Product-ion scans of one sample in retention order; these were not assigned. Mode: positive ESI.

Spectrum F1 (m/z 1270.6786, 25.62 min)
strong (>30%): 969.7089 1043.6801 1235.9938 1248.2264 1253.6797
medium (5-30%): 889.4515 954.8346 1009.7056 1141.7328 1158.8168

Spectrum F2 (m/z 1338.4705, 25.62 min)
strong (>30%): 149.0227 193.0488 199.0744 235.0954 401.1212
medium (5-30%): 217.0848 341.0634 359.0743 383.1111 427.1367

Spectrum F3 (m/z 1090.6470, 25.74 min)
strong (>30%): 101.0595 241.2155
medium (5-30%): 111.0438 115.0750 129.0542 183.1009 187.0958 241.1428 301.1637 427.3041

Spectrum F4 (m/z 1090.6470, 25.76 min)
strong (>30%): 241.1568 427.3403 441.3445 501.3193 627.4814 687.4369 813.5706 827.5985 873.5406 1013.6851

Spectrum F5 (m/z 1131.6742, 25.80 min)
strong (>30%): 1045.5298
medium (5-30%): 427.4619 470.3195 662.3618 663.4223 705.4965 895.7798 896.5073 897.4945 965.6654

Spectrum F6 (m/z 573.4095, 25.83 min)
strong (>30%): 487.4467 515.3818 555.4907 556.5188
medium (5-30%): 187.0861 427.2217 488.3615 513.6069 530.4561 554.5782

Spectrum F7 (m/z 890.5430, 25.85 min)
strong (>30%): 473.3123 627.5089 673.4686
medium (5-30%): 255.2340 287.1716 441.4113 755.5359 813.5739 855.7811 872.6415

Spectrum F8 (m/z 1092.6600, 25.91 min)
strong (>30%): 101.0594 115.0750 187.0956 241.1427 241.2153 242.2185
medium (5-30%): 111.0437 129.0542 183.1010 301.1633

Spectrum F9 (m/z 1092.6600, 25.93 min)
strong (>30%): 628.6141 629.6233 687.5668 688.4852 689.4441 815.6436 829.6302 874.6495 875.6146 1015.8484

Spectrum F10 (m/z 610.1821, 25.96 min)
strong (>30%): 285.0085 355.0687
medium (5-30%): 149.0443 221.0835 239.0940 281.0500 299.0606 400.9833 415.0346 418.9933

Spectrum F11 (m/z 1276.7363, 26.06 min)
strong (>30%): 427.3196 627.4882 687.4527 813.6133 827.6494 873.5341 999.6715 1013.7858 1059.6642 1199.9164

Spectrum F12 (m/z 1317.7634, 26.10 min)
strong (>30%): 501.3389 691.5903 862.6675 961.3832 1074.9406 1077.6847 1210.5775 1266.9004 1282.4943 1299.8907

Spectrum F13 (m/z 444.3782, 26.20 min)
strong (>30%): 426.3427 427.3672
medium (5-30%): 324.3930 359.1591 367.3847 384.3575 398.4335 399.4132 409.3729 438.3528

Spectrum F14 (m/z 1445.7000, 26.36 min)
strong (>30%): 1444.8698 1445.7900

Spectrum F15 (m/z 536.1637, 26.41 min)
strong (>30%): 149.0443 281.0500 299.0606 415.0349
medium (5-30%): 167.0548 221.0833 223.0627 341.0165 344.9751 359.0272

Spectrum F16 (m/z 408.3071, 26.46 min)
strong (>30%): 221.1522 250.1826 266.1613 362.3779
medium (5-30%): 220.1654 222.1711 249.1642 389.4089 390.4407 406.3390

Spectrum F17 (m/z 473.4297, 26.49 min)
strong (>30%): 417.2380 455.4054 456.3999 473.4324
medium (5-30%): 244.2480 397.3469 413.3670 415.2816 427.3684 458.2596

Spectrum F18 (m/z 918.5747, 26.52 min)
strong (>30%): 241.2129 315.1859 441.3673 515.3910 641.4937 701.4572 841.6320
medium (5-30%): 311.3208 769.6958 901.7727

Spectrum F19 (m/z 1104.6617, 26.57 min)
strong (>30%): 241.1515 441.3557 501.2851 627.4585 641.4728 701.4439 827.5675 841.6672 887.5269 1027.7312

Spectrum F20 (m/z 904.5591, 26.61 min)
strong (>30%): 487.3120 641.5801 687.4432 827.5780
medium (5-30%): 255.2025 287.1360 441.3373 455.3683 627.4801 769.5609

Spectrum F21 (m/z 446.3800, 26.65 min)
strong (>30%): 429.2513 430.1414
medium (5-30%): 342.1651 345.2408 383.1819 386.1757 428.3703
weak (<5%): 346.3173 388.3848 411.2568

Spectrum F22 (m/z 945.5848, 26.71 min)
strong (>30%): 857.6110 874.5203 879.7271 882.6228 887.7738 892.9148 919.7244 924.5980 927.5377 928.5710

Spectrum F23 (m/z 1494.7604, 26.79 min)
strong (>30%): 1460.8007
medium (5-30%): 760.5728 1025.6724 1043.7181 1044.7048 1194.8040 1328.8333 1366.9103 1442.8750 1478.9471

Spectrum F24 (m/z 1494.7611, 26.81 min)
strong (>30%): 759.5439 1043.7362 1459.8546 1477.8894
medium (5-30%): 475.3033 1025.6622 1233.8300 1309.8151 1327.9089 1441.9080

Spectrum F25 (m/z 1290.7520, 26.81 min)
strong (>30%): 101.0594 111.0438 115.0749 183.1008 187.0957 241.1426 241.2153
medium (5-30%): 129.0541 169.0851 255.1585

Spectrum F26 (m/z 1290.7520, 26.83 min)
strong (>30%): 441.4266 501.3762 627.4781 687.4191 827.7086 887.6675 1013.7103 1027.7563 1073.7567 1213.7969

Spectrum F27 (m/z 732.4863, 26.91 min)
strong (>30%): 255.2630 315.2236 455.4132 515.3546 655.5199
medium (5-30%): 184.0779 715.4419
weak (<5%): 201.2213 456.3177 583.5404

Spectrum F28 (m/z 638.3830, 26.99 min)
strong (>30%): 582.3459
medium (5-30%): 581.3613 620.5140

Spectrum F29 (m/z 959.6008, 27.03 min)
strong (>30%): 387.2212 659.4561 719.9647 753.4113 858.7761 874.5242 896.5414 924.6420 941.6984 942.7772

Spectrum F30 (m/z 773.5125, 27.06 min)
strong (>30%): 184.0724 227.1992
medium (5-30%): 111.0439 129.0509 133.0852 183.1005 185.0753 187.0962 241.1440 333.2620

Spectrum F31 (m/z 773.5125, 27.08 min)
strong (>30%): 227.1928 755.4338 756.5311
medium (5-30%): 587.4177 627.4199 660.7018 675.6390 701.4364 737.5856 738.6708

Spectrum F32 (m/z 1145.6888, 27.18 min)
strong (>30%): 387.4343 645.4931 811.7832 847.0267 905.5574 906.9053 927.6061 1027.7882 1058.9442 1127.8669

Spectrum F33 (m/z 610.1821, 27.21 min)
strong (>30%): 285.0087 355.0689
medium (5-30%): 149.0444 221.0836 239.0941 281.0501 299.0608 400.9833 415.0351 418.9939

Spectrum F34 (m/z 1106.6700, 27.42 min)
strong (>30%): 688.5685 689.5520 843.7262 888.6320 889.6440 1029.8424
medium (5-30%): 255.2625 455.4271 456.5014 641.6570

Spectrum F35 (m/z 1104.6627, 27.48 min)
strong (>30%): 455.3784 487.2936 641.4843 687.4618 841.6344 887.5487 1027.7314
medium (5-30%): 255.1664 655.5884 827.6779

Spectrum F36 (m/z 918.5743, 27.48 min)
strong (>30%): 101.0594 115.0750 183.1009 201.1114 255.1581 255.2308 301.1635
medium (5-30%): 111.0437 187.0957 241.1425

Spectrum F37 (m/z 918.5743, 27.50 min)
strong (>30%): 455.4200 501.3159 655.4974 701.4550 841.6289
medium (5-30%): 255.1628 301.1403 441.4203 641.4919 783.5726

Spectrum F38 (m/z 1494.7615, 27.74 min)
strong (>30%): 1442.8922 1460.8976
medium (5-30%): 609.5224 1026.7207 1044.7802 1194.6884 1310.9297 1328.8781 1366.7571 1478.9608

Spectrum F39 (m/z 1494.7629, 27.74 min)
strong (>30%): 1441.8796 1459.9030
medium (5-30%): 741.5939 759.5219 1025.6774 1043.7166 1193.8011 1233.7188 1309.7180 1477.7715

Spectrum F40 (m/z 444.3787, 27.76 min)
strong (>30%): 311.3631 427.3513
medium (5-30%): 188.1292 325.3358 384.4370 386.3971 388.3577 399.3183 409.3022 426.3453

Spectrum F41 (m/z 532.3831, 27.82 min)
strong (>30%): 269.2646
medium (5-30%): 287.1853 455.4048 514.6081 515.4084
weak (<5%): 420.3808

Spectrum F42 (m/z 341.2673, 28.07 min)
strong (>30%): 116.9592 229.0882 267.2358 281.1455 299.2978 323.2011
medium (5-30%): 285.2445 296.3268 309.3425 324.3069

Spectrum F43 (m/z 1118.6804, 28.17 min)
strong (>30%): 255.2023 455.4240 501.3315 641.5971 655.5596 701.4604 841.7396 855.7189 901.6129 1041.7946

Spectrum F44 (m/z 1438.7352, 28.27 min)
strong (>30%): 1422.8171
medium (5-30%): 569.4836 570.5292 609.4292 610.4090 854.5723 893.5417 1138.6636 1178.7827 1310.7686

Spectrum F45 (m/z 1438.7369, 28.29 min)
strong (>30%): 1421.8809
medium (5-30%): 569.5211 609.4513 853.5988 893.6139 1137.7836 1177.7841
weak (<5%): 611.4952 1309.7618 1422.7429

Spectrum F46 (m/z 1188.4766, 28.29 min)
strong (>30%): 149.0228 199.0746 235.0956 383.1107 401.1212
medium (5-30%): 217.0848 303.1592 469.1838 617.1976 703.2746

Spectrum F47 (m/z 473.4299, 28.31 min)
strong (>30%): 361.1549 417.2172
medium (5-30%): 101.0596 111.0432 123.0797 169.0853 287.1476 305.0929 319.1060 458.1732

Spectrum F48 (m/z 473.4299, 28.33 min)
strong (>30%): 417.3395
medium (5-30%): 287.3036 413.3618 418.3189 455.3879 456.3018
weak (<5%): 343.3216 399.3782 416.4489 438.4875

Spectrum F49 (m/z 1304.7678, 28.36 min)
strong (>30%): 101.0595 111.0438 115.0749 183.1007 187.0956 201.1114 241.1424 255.1586 255.2307 301.1631

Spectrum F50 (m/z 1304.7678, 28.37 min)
strong (>30%): 641.5162 687.4489 841.7457 887.5656 1041.8556 1087.6440 1227.9462
medium (5-30%): 455.3768 827.6530 1027.7915

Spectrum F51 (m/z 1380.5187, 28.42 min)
strong (>30%): 149.0228 199.0746 235.0957 383.1114 401.1211
medium (5-30%): 193.0490 217.0852 359.0747 427.1369 469.1842

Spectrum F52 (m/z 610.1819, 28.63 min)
strong (>30%): 149.0443 221.0834 239.0939 285.0085 299.0605 355.0685
medium (5-30%): 266.9977 281.0500 400.9831 418.9936

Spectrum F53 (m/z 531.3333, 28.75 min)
strong (>30%): 475.2595
medium (5-30%): 264.9130 309.1597 377.3043 418.2903 419.2003 419.2966 441.2526 446.3572 486.5904

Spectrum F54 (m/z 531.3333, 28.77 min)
strong (>30%): 475.3557 513.5034
medium (5-30%): 419.4182 441.4074 443.4193 446.6822 471.4879 473.4426 514.5356
weak (<5%): 495.2888

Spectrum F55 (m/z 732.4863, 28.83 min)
strong (>30%): 184.0727 269.2463 301.1635
medium (5-30%): 101.0594 115.0750 183.1009 187.0957 241.1425 455.3352 469.3510

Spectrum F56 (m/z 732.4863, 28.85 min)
strong (>30%): 269.2315 301.1324 455.3904 469.3951 487.2893 655.5167
medium (5-30%): 184.0346 269.8583 715.5914
weak (<5%): 714.6696

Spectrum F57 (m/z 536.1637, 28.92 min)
strong (>30%): 149.0444 281.0501 299.0607 344.9751
medium (5-30%): 167.0549 221.0835 223.0627 326.9645 359.0272 415.0351

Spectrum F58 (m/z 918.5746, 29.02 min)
strong (>30%): 269.2495 455.3924 469.5048 487.3362 655.5408 673.4463 841.6260
medium (5-30%): 301.1449 641.5165 783.6616

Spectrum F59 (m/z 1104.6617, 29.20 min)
strong (>30%): 269.1850 455.4299 487.3395 641.5755 655.5288 673.4434 841.7125 859.6029 1027.8115
medium (5-30%): 473.3734

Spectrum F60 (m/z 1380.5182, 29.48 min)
strong (>30%): 149.0227 401.1211
medium (5-30%): 193.0488 199.0744 217.0851 235.0957 341.0644 359.0740 383.1109 427.1371

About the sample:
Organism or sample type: Homo sapiens
Instrument: LTQ Orbitrap Velos
Study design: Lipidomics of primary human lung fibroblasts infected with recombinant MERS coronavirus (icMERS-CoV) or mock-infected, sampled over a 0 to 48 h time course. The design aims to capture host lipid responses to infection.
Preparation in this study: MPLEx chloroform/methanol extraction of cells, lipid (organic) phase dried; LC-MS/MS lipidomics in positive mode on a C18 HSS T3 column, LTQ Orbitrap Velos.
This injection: method: lipidomics LC-MS/MS, HSST3 column, positive mode; time: 0 h; treatment: icMERS-CoV infection; material: primary lung fibroblasts
Data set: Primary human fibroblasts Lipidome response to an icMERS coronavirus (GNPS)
